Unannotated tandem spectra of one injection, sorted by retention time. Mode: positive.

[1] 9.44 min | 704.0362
365.137|100
366.142|27
281.249|23
283.266|23
699.993|22
233.172|18
700.497|18
695.978|17
701.544|14
173.151|14
309.216|13
310.284|13
356.782|13
337.094|11
420.652|11
702.514|11
115.109|10
294.919|10
696.056|10
97.102|10
369.787|10
249.200|9

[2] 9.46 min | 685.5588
173.153|100
233.174|58
231.195|57
115.111|49
298.740|35
269.718|34
327.761|31
243.175|21
175.133|21
289.235|19
356.778|19
117.090|18
385.806|17
291.216|16
443.842|16
270.224|16
299.241|16
328.263|15
347.281|15
301.218|13
682.560|12
116.116|12

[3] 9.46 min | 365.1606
363.218|100
348.257|96
243.103|87

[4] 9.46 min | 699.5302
696.512|100
696.009|62
697.012|48
697.514|21
698.015|6
173.154|5
115.111|4
687.996|4
687.499|3
243.174|2
688.497|2

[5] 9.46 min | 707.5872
365.136|100
704.498|63
703.997|44
704.996|38
705.500|28
367.141|13
173.154|12
281.251|12
699.017|11
115.110|11
496.857|10
249.078|9
704.779|9
117.093|9
687.064|8
705.608|8
283.259|8
358.245|8
696.476|8
199.142|7
99.077|7
366.138|7

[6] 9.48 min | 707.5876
365.135|100
704.492|100
703.993|65
705.504|46
704.998|38
173.154|35
115.110|24
705.999|16
231.192|16
117.091|14
115.076|13
366.138|10
705.959|9
118.101|9
466.818|9
338.728|8
351.276|8
701.527|8
378.041|8
696.996|8
126.094|7
365.263|7

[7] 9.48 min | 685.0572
173.153|100
233.174|35
231.195|34
298.738|32
175.131|28
115.112|27
117.091|24
269.718|23
327.763|23
347.281|20
289.236|16
243.177|14
272.195|11
386.307|11
356.783|10
241.202|10
214.156|10
174.157|9
336.761|8
388.277|8
299.245|8
232.198|8

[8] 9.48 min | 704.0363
365.138|100
699.994|57
700.489|52
173.153|32
700.987|30
115.116|24
701.514|22
117.091|19
366.137|19
281.246|14
175.134|13
116.119|11
641.627|11
695.480|11
97.106|10
696.476|10
700.710|10
327.764|10
666.448|9
118.099|8
260.935|8
327.077|8

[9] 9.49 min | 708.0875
706.474|100
365.135|76
704.499|66
705.001|49
703.996|45
705.501|41
366.136|28
173.152|23
700.027|16
367.140|13
699.025|9
115.110|9
699.533|8
705.992|8
695.985|8
117.094|8
561.347|8
116.116|7
685.015|7
270.718|7
681.634|7
596.415|6

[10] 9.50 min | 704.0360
365.136|100
700.488|49
699.991|45
173.153|35
700.996|27
695.472|20
117.089|18
231.193|15
695.987|15
281.254|13
425.334|12
701.496|12
549.449|11
696.499|11
699.509|11
309.214|11
338.893|11
701.743|11

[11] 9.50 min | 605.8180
599.773|100
243.170|75
603.793|70
604.134|68
117.092|64
598.456|60
438.993|58
299.240|54
429.277|54
599.474|52
600.104|51
331.212|48
598.122|46
600.446|42
173.152|39
233.168|39
157.123|37
185.135|35
361.930|33
322.909|32
603.035|32
112.082|31

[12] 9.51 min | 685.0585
173.154|100
231.195|62
269.719|48
298.740|42
115.111|40
327.760|33
233.175|29
328.260|23
289.239|23
270.219|21
272.196|19
385.804|17
175.133|16
330.240|16
174.157|15
347.278|15
117.092|14
241.199|14
356.783|14
299.241|13
243.177|11
291.217|9

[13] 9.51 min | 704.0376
699.992|100
700.494|73
365.135|54
115.111|24
117.091|24
173.154|24
700.997|23
281.251|19
231.195|18
701.525|15
157.121|13
366.143|13
698.977|12
695.482|12
503.293|11
695.987|11
309.274|11
696.990|10
292.728|9
445.253|9

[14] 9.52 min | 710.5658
707.547|100
708.049|98
708.551|39
706.978|25
709.055|23
707.474|21
365.134|16
707.984|11
706.474|11
173.152|10
117.090|10
699.534|6
685.534|5
231.200|5
700.046|5
699.035|4
700.533|4
685.021|4
253.210|4
699.486|4
703.783|3
307.266|3

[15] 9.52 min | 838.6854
698.490|100
173.153|87
699.499|59
233.176|56
117.091|44
698.993|42
349.261|36
407.304|32
231.202|27
439.285|27
830.612|26
115.113|24
465.350|24
827.092|24
108.082|23
588.531|23
589.466|23
313.197|22
115.076|21
139.072|21
268.964|21
682.709|21

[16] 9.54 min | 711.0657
707.547|100
708.046|95
708.551|74
707.473|23
709.055|18
366.138|15
694.560|14
365.136|14
173.153|11
685.517|11
145.123|11
709.558|10
706.976|9
707.979|9
115.110|8
261.719|8
708.482|7
136.117|7
699.534|7
117.092|6
704.578|6
703.577|6

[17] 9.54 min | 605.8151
598.454|100
598.790|80
600.108|78
599.774|75
604.128|74
598.125|73
173.152|66
117.090|58
603.796|56
298.744|44
371.246|43
243.184|41
175.134|40
255.235|40
327.759|40
231.196|37
280.269|36
601.760|35
600.441|34
581.078|32
602.142|32
272.195|31

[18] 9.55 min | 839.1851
173.155|100
115.109|85
117.091|62
231.194|60
175.132|59
698.487|52
233.176|42
174.155|39
835.555|39
830.626|37
756.519|33
145.120|32
443.830|29
444.325|29
810.531|29
101.098|28
654.531|27
830.990|27
157.124|26
699.007|26
759.458|26
118.092|25

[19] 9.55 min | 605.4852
598.124|100
603.802|90
173.155|63
600.111|62
598.454|61
231.193|54
356.784|51
233.174|46
599.769|46
269.718|44
600.434|41
599.126|39
600.776|37
298.742|35
385.798|33
591.555|32
115.112|30
590.551|30
331.210|28
598.787|28
250.202|27
387.267|27

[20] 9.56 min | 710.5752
708.047|100
707.547|92
708.551|40
707.478|33
365.135|29
706.977|26
366.140|13
709.051|12
707.978|12
115.113|9
173.152|9
145.123|7
699.545|7
181.149|7
706.467|7
708.207|7
699.047|7
117.094|7
703.563|6
685.006|6
607.390|5
707.406|5

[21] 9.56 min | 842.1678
839.136|100
838.637|78
839.638|66
840.141|38
173.154|29
840.641|22
231.195|16
233.173|14
698.479|12
234.187|11
587.462|11
369.262|10
115.114|10
830.626|8
291.219|7
429.281|7
839.750|7
387.265|7
838.273|6
482.882|6
759.425|6
270.711|6

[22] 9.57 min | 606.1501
604.467|100
604.130|92
600.443|91
600.108|84
233.174|52
598.802|52
243.175|44
598.119|43
173.154|41
371.244|41
99.077|40
231.197|40
599.771|39
601.418|39
603.797|38
175.128|36
234.179|35
599.442|35
598.459|34
115.109|33
117.091|32
603.992|30

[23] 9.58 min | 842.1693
839.135|100
838.638|84
839.636|62
840.137|30
173.153|29
231.196|19
587.458|18
588.469|11
117.091|11
115.111|9
174.157|9
369.256|9
371.247|8
840.639|6
175.135|6
445.309|6
698.472|6
233.175|5
717.517|5
365.299|5
822.165|5
832.527|5

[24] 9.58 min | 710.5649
707.546|100
708.050|69
365.136|45
707.474|26
366.138|25
708.553|24
706.975|20
709.055|16
217.180|14
699.042|11
145.122|10
703.077|10
551.329|8
233.169|8
173.155|8
115.107|6
703.567|6
708.718|6
177.091|6
213.159|6
355.326|6
367.161|6

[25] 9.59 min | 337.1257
161.138|100
123.940|74
165.923|74
335.209|59
335.129|56

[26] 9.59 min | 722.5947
587.463|100
117.090|86
115.111|77
337.102|70
474.140|54
243.174|49
719.554|49
599.289|47
705.490|47
720.627|47
103.075|46
212.179|46
588.451|46
173.158|44
233.178|44
231.211|42
407.344|42
480.399|42
717.062|42
365.973|40
600.275|40
675.817|40

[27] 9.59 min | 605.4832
599.773|100
598.783|96
603.798|85
598.455|84
598.120|77
269.721|76
231.193|57
272.193|56
298.740|55
173.154|53
214.156|53
600.112|50
601.760|50
233.176|49
365.132|49
262.256|48
473.370|46
115.110|45
423.822|45
241.195|44
327.758|44
429.289|44

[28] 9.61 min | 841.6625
839.140|100
838.635|84
839.642|62
840.141|21
173.155|16
115.111|10
231.195|9
117.091|8
175.132|6
115.076|6
233.175|6
289.237|4
99.081|3
838.372|3
116.115|3
603.421|3
429.288|3
269.719|2
270.219|2
174.158|2
830.116|2
331.247|2

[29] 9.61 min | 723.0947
721.321|100
173.153|46
117.090|28
714.034|26
231.199|24
721.535|21
233.176|20
706.497|16
283.267|14
349.255|14
721.058|14
719.882|14
720.489|12
720.629|12
700.038|11
714.207|10
323.292|10
327.764|10
576.697|10
717.012|10
237.117|9
313.201|9

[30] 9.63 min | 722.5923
173.153|100
117.091|53
115.112|44
231.195|38
714.540|33
714.040|29
175.135|28
720.209|23
356.786|22
715.058|22
717.016|22
445.313|20
327.764|20
424.334|20
487.320|20
174.153|19
718.521|19
715.546|18
119.085|17
561.402|17
587.455|17
720.531|17

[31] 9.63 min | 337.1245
151.094|100
308.888|45
317.161|45
251.169|39
335.193|34
162.912|32

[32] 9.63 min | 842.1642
839.138|100
838.635|74
839.638|51
840.139|29
173.154|23
231.198|11
840.641|10
115.112|9
117.089|8
174.157|6
233.175|5
831.116|4
175.132|3
289.241|3
429.287|2
232.201|2
101.096|2
838.882|2
270.224|2
116.114|2
834.579|2
311.217|2

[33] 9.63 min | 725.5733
722.553|100
723.056|98
723.555|44
173.153|12
724.058|12
714.544|6
115.111|6
117.091|5
722.321|5
175.132|5
715.038|4
289.236|4
722.492|4
722.938|4
714.034|3
119.087|3
270.217|3
723.866|3
337.103|3
721.026|3
327.764|2
723.282|2

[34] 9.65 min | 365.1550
145.101|100
107.965|87
243.101|87
129.989|83
347.320|83
195.122|79
244.106|58

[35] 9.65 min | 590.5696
255.232|100
283.263|13
227.197|12
256.238|11
217.198|9
233.181|9
181.152|9
117.092|8
503.370|8
587.456|8
588.554|8
129.054|7
392.821|7
574.510|7
575.533|7
141.122|7
175.147|7
241.209|7
299.265|7
570.079|7
196.006|7
257.235|7

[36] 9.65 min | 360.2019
163.075|100
105.036|23
107.968|10
223.103|6
183.097|5
164.079|5
192.945|5
343.140|5
217.078|4
321.114|4
106.038|4

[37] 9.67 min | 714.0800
173.153|100
298.741|93
115.112|78
269.718|66
231.195|64
233.175|60
117.089|47
330.243|43
394.808|43
299.242|36
328.258|36
270.219|34
175.132|33
405.324|33
232.195|31
291.217|31
101.058|27
310.231|25
359.758|25
214.155|23
243.170|23
272.201|23

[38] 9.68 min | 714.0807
173.152|100
231.197|65
115.111|59
233.174|38
298.741|28
356.780|27
291.215|26
175.133|24
117.092|24
327.762|24
269.721|21
289.237|20
174.156|18
330.243|18
272.196|17
299.241|16
359.250|15
385.806|14
301.215|12
347.275|12
386.306|11
487.326|11

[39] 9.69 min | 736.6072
733.015|100
733.519|72
734.017|56
734.522|40
173.154|27
171.136|22
733.227|21
233.175|20
728.544|20
734.209|18
161.136|16
733.637|16
131.107|15
281.250|15
249.072|14
108.088|14
365.129|14
174.159|13
175.136|13
309.272|13
722.521|13
228.027|13

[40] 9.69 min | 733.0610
729.013|100
730.571|61
173.152|43
729.515|41
115.074|39
323.291|39
724.501|35
173.116|31
731.249|31
309.269|27
730.015|26
731.024|25
730.708|23
117.095|22
379.248|22
269.255|21
329.169|20
460.333|20
727.385|20
245.075|19
292.224|19
728.504|19

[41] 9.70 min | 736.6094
733.519|100
733.012|76
734.020|64
173.154|41
734.520|39
115.112|35
735.031|22
733.902|21
269.249|16
734.219|16
270.246|15
509.016|15
453.334|14
719.508|14
251.156|14
360.257|13
724.953|13
101.095|13
116.081|13
116.113|12
111.116|12
729.022|12

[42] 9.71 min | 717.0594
714.541|100
714.039|78
173.153|53
715.042|45
233.175|30
231.197|27
117.090|25
327.762|23
175.133|19
298.741|18
115.111|16
715.542|16
289.237|12
299.240|11
272.195|10
174.157|9
291.217|8
349.259|8
269.720|8
330.237|7
405.325|7
347.275|7

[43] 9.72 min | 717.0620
714.039|100
714.542|88
173.153|56
715.042|47
115.112|45
117.091|32
231.196|30
715.542|27
269.719|26
233.176|26
289.238|23
298.742|22
291.219|16
299.238|15
214.154|14
328.259|14
175.132|14
327.760|13
174.158|12
473.370|11
357.284|11
388.288|10

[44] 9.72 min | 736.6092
733.514|100
734.021|95
733.018|90
734.525|73
269.248|39
734.870|24
735.023|24
732.934|19
173.152|18
728.544|18
231.199|17
270.247|15
732.892|14
99.045|14
731.676|13
115.074|12
291.712|12
428.851|12
571.889|12
149.097|12
564.383|12
734.471|12

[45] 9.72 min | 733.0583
729.009|100
729.513|75
117.094|29
115.111|29
730.525|26
730.026|23
728.507|22
269.249|20
233.181|19
231.196|19
281.243|18
724.501|18
173.154|16
309.224|15
337.105|15
501.330|14
227.202|14
730.562|13
730.903|13
190.905|12
175.133|12
309.713|12

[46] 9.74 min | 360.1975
163.075|100
105.033|37
164.079|30
107.965|5
106.037|5

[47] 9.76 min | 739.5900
736.568|100
737.069|91
737.572|49
736.499|29
738.072|16
737.013|14
735.493|13
117.093|12
737.508|11
735.997|11
173.152|8
728.550|7
115.113|6
397.033|5
261.729|5
716.514|5
351.279|5
97.099|5
349.274|5
365.148|5
737.306|5
269.254|4

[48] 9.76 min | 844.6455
841.615|100
842.117|68
841.113|66
842.618|25
843.120|10
173.153|8
115.110|4
840.648|4
233.173|3
214.155|3
289.238|3
841.046|3
371.240|3
231.195|3
842.027|3
430.279|2
311.220|2
727.506|2
728.000|2
840.136|2

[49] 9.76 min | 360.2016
163.076|100
105.035|29
164.078|21
163.108|11
107.965|5
137.098|5
358.244|5
106.036|5

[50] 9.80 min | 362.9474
226.948|100
164.078|92
343.152|75
192.944|68
163.075|66
105.033|51
165.079|42
107.970|40
106.037|38
129.986|38
324.135|38
345.165|38

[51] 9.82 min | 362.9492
163.075|100
164.078|40
158.962|29
252.886|16
105.035|15
226.949|13
107.967|12

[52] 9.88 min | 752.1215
115.112|100
713.495|68
117.092|61
714.972|61
147.863|52
289.255|52
743.540|52
253.082|48
703.910|48
275.119|45
438.290|45
463.363|45
746.029|45
749.242|45
369.810|43
369.948|43
388.801|43
392.144|43
408.919|43
415.778|43
439.656|43
501.010|43

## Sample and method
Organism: Homo sapiens
Acquired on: maXis
Preparation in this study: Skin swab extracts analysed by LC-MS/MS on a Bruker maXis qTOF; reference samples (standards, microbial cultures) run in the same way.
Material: skin swab
Dataset: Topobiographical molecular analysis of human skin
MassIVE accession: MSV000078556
